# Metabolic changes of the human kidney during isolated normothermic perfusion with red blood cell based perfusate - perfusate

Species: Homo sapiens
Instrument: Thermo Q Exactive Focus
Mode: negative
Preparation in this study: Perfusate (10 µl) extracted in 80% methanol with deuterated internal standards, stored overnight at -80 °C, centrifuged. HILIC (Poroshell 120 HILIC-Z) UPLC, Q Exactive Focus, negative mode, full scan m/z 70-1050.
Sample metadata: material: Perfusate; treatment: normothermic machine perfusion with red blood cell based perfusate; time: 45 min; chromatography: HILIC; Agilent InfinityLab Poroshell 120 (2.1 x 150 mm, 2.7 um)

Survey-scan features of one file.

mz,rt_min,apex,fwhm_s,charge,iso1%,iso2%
737.194,10.85,8.3e4,9,1,33,-
175.013,10.86,1.2e5,14,-,-,-
105.038,10.86,3.5e4,13,-,-,-
379.085,10.87,1.4e5,18,-,-,-
725.203,10.87,7.0e4,11,-,-,-
459.032,10.87,3.9e4,12,-,-,-
405.102,10.88,2.3e5,13,1,16,-
533.067,10.88,6.7e4,13,-,-,-
75.009,10.88,3.7e4,23,-,-,-
469.087,10.88,3.2e4,11,-,-,-
472.051,10.89,5.1e4,10,-,-,-
119.000,10.89,5.1e4,21,-,-,-
140.986,10.89,4.1e4,1,-,-,-
724.201,10.90,2.0e5,11,-,-,-
722.201,10.90,1.8e5,11,-,-,-
401.129,10.90,7.6e4,16,1,20,-
201.077,10.90,3.5e4,23,-,-,-
75.006,10.90,3.3e4,15,-,-,-
220.119,10.91,9.0e4,11,-,-,-
711.105,10.91,3.1e4,9,-,-,-
125.900,10.91,3.0e4,4,-,-,-
131.023,10.91,2.9e4,11,-,-,-
728.091,10.91,3.2e4,11,1,47,-
123.021,10.92,2.2e5,43,-,-,-
96.960,10.92,1.2e5,1,-,-,-
173.071,10.92,4.2e4,8,-,-,-
130.022,10.93,1.6e5,12,-,-,-
635.086,10.93,1.4e5,11,-,-,-
158.009,10.93,4.2e4,16,-,-,-
88.012,10.93,3.9e4,40,-,-,-
369.982,10.94,1.6e5,12,-,-,-
315.041,10.94,1.1e5,26,-,-,-
708.112,10.94,6.1e4,9,-,-,-
96.986,10.94,3.8e4,8,-,-,-
258.005,10.94,2.9e4,8,-,-,-
357.278,10.94,5.3e4,9,-,-,-
993.187,10.94,3.2e4,11,1,83,-
317.540,10.95,4.3e4,5,-,-,-
174.085,10.96,3.2e4,14,-,-,-
112.937,10.96,2.1e5,12,-,-,-
357.288,10.96,5.8e4,11,-,-,-
368.984,10.97,1.5e5,12,-,-,-
317.039,10.97,8.5e4,10,-,-,-
187.061,10.97,5.4e4,14,-,-,-
159.077,10.97,1.7e5,18,-,-,-
174.994,10.97,1.5e5,11,-,-,-
696.009,10.98,1.4e5,7,-,-,-
697.007,10.98,1.3e5,8,1,59,32
636.084,10.98,8.0e4,11,-,-,-
695.011,10.98,6.2e4,7,-,-,-
370.979,10.98,5.6e4,9,-,-,-
293.018,10.98,4.0e4,8,-,-,-
634.087,10.98,1.2e5,10,-,-,-
316.540,10.98,6.8e4,10,-,-,-
175.994,10.98,5.7e4,7,-,-,-
315.254,10.98,4.6e4,21,-,-,-
344.005,10.99,8.8e4,10,-,-,-
132.030,11.00,1.8e5,15,-,-,-
112.098,11.00,6.5e4,8,-,-,-
196.885,11.00,3.2e4,9,-,-,-
173.499,11.00,2.2e5,10,-,-,-
159.095,11.00,6.4e4,8,-,-,-
115.040,11.01,2.1e5,30,-,-,-
156.087,11.01,1.5e5,7,-,-,-
174.497,11.01,1.1e5,11,-,-,-
139.080,11.01,9.0e4,12,-,-,-
494.055,11.01,5.6e4,6,-,-,-
218.067,11.01,5.2e4,13,-,-,-
96.957,11.01,5.2e4,5,-,-,-
119.070,11.01,5.0e4,12,-,-,-
505.100,11.01,4.6e4,7,-,-,-
302.005,11.01,4.6e4,7,-,-,-
168.027,11.01,4.3e4,9,-,-,-
138.074,11.01,4.2e4,9,-,-,-
637.085,11.01,3.2e4,10,-,-,-
228.049,11.01,3.8e4,12,-,-,-
433.131,11.02,1.0e5,9,1,22,-
105.001,11.02,3.9e4,11,-,-,-
155.078,11.03,1.3e5,11,-,-,-
102.056,11.03,5.2e4,7,-,-,-
174.040,11.03,1.5e5,13,-,-,-
353.997,11.03,1.3e5,15,-,-,-
188.056,11.03,1.2e5,12,-,-,-
444.177,11.03,7.0e4,7,-,-,-
190.035,11.03,5.4e4,6,-,-,-
405.027,11.03,4.2e4,7,-,-,-
122.033,11.03,3.4e4,16,-,-,-
179.073,11.03,3.4e4,11,-,-,-
155.081,11.03,2.9e4,10,-,-,-
678.037,11.04,5.9e4,6,-,-,-
185.082,11.04,2.9e4,9,-,-,-
445.968,11.04,5.7e4,9,-,-,-
338.016,11.06,4.7e4,6,-,-,-
671.162,11.07,1.1e5,7,1,48,27
143.071,11.07,7.9e4,144,-,-,-
299.565,11.07,6.3e4,8,-,-,-
119.000,11.07,5.4e4,13,-,-,-
679.035,11.07,4.8e4,6,-,-,-
96.986,11.07,3.7e4,3,-,-,-
291.219,11.07,3.3e4,4,-,-,-
174.937,11.07,2.1e5,7,-,-,-
201.025,11.07,1.5e5,10,1,12,-
600.138,11.07,8.1e4,7,1,54,-
393.661,11.07,5.5e4,5,-,-,-
661.061,11.07,5.3e4,5,-,-,-
662.061,11.07,5.0e4,5,-,-,-
446.965,11.07,5.0e4,5,-,-,-
233.103,11.07,3.4e4,14,-,-,-
444.970,11.08,1.1e5,6,-,-,-
335.034,11.08,9.1e4,6,-,-,-
159.939,11.08,4.8e4,24,-,-,-
663.058,11.08,4.3e4,5,-,-,-
282.961,11.08,3.7e4,9,-,-,-
371.119,11.08,3.4e4,18,-,-,-
96.986,11.08,3.0e4,7,-,-,-
216.070,11.08,9.0e4,10,-,-,-
677.038,11.09,9.3e4,7,-,-,-
194.927,11.09,8.0e4,8,-,-,-
411.019,11.10,8.4e4,7,-,-,-
385.047,11.10,3.6e4,8,-,-,-
140.986,11.11,4.7e4,14,-,-,-
160.935,11.11,2.9e4,18,-,-,-
125.900,11.12,3.6e4,15,-,-,-
687.139,11.12,2.4e5,14,-,-,-
159.066,11.12,1.1e5,16,-,-,-
643.088,11.12,8.8e4,8,1,38,25
487.128,11.12,5.9e4,9,-,-,-
583.173,11.12,5.2e4,11,-,-,-
178.963,11.12,4.0e4,10,-,-,-
384.045,11.13,2.4e5,10,-,-,-
321.041,11.13,1.2e5,7,-,-,-
476.083,11.13,8.3e4,9,1,23,-
290.947,11.13,5.5e4,2,-,-,-
646.256,11.13,4.5e4,10,-,-,-
118.942,11.13,3.4e4,11,-,-,-
147.030,11.14,1.8e5,15,-,-,-
74.033,11.14,3.6e4,39,-,-,-
98.956,11.15,1.7e5,10,-,-,-
392.010,11.15,1.5e5,17,-,-,-
158.046,11.15,1.1e5,37,-,-,-
321.542,11.15,3.5e4,7,-,-,-
144.030,11.15,3.3e4,14,-,-,-
273.073,11.15,9.6e4,16,-,-,-
688.143,11.15,7.0e4,13,-,-,-
140.986,11.15,4.3e4,3,-,-,-
163.954,11.15,3.5e4,8,-,-,-
422.045,11.15,3.5e4,14,-,-,-
245.114,11.16,5.7e4,6,-,-,-
122.032,11.16,4.6e4,3,-,-,-
168.006,11.16,3.3e4,11,-,-,-
291.214,11.16,6.4e4,3,-,-,-
332.038,11.16,5.8e4,10,-,-,-
288.083,11.16,4.1e4,6,-,-,-
421.041,11.17,2.5e5,15,-,-,-
247.093,11.17,1.5e5,15,-,-,-
343.066,11.17,1.2e5,13,-,-,-
467.992,11.17,6.6e4,11,-,-,-
487.062,11.17,4.2e4,18,-,-,-
649.193,11.18,5.6e4,14,-,-,-
103.040,11.18,1.7e5,48,-,-,-
88.040,11.19,1.4e5,2,-,-,-
358.143,11.19,5.1e4,7,-,-,-
428.001,11.19,4.6e4,8,-,-,-
122.024,11.19,3.8e4,32,-,-,-
369.060,11.19,3.1e4,10,-,-,-
205.071,11.19,8.3e4,51,-,-,-
465.995,11.19,5.9e4,13,-,-,-
187.072,11.19,3.8e4,16,-,-,-
294.091,11.20,6.6e4,13,-,-,-
203.103,11.20,3.8e4,14,-,-,-
473.075,11.20,3.4e4,8,-,-,-
337.019,11.20,7.1e4,10,-,-,-
119.070,11.20,4.0e4,2,-,-,-
721.066,11.21,8.8e4,8,-,-,-
98.967,11.21,4.3e4,24,-,-,-
122.033,11.21,4.2e4,3,-,-,-
134.054,11.21,3.4e4,16,-,-,-
217.003,11.22,1.4e5,17,-,-,-
165.009,11.22,1.2e5,11,2,26,-
311.019,11.22,5.9e4,9,-,-,-
119.000,11.22,5.4e4,10,-,-,-
136.991,11.22,5.1e4,66,-,-,-
244.001,11.22,4.2e4,10,-,-,-
140.986,11.22,4.1e4,3,-,-,-
377.024,11.22,3.7e4,6,-,-,-
75.008,11.22,3.3e4,2,-,-,-
130.948,11.22,1.3e5,17,-,-,-
494.049,11.22,1.1e5,6,2,44,-
164.510,11.22,1.1e5,12,-,-,-
425.017,11.22,7.8e4,10,-,-,-
343.567,11.22,3.9e4,2,-,-,-
77.298,11.22,3.7e4,10,-,-,-
96.986,11.22,3.5e4,5,-,-,-
637.591,11.22,3.1e4,4,2,98,-
617.117,11.23,1.2e5,10,-,-,-
308.552,11.23,4.0e4,7,-,-,-
174.992,11.23,3.4e4,8,-,-,-
472.573,11.23,9.1e4,7,-,-,-
140.986,11.23,4.7e4,5,-,-,-
117.056,11.23,4.4e4,38,-,-,-
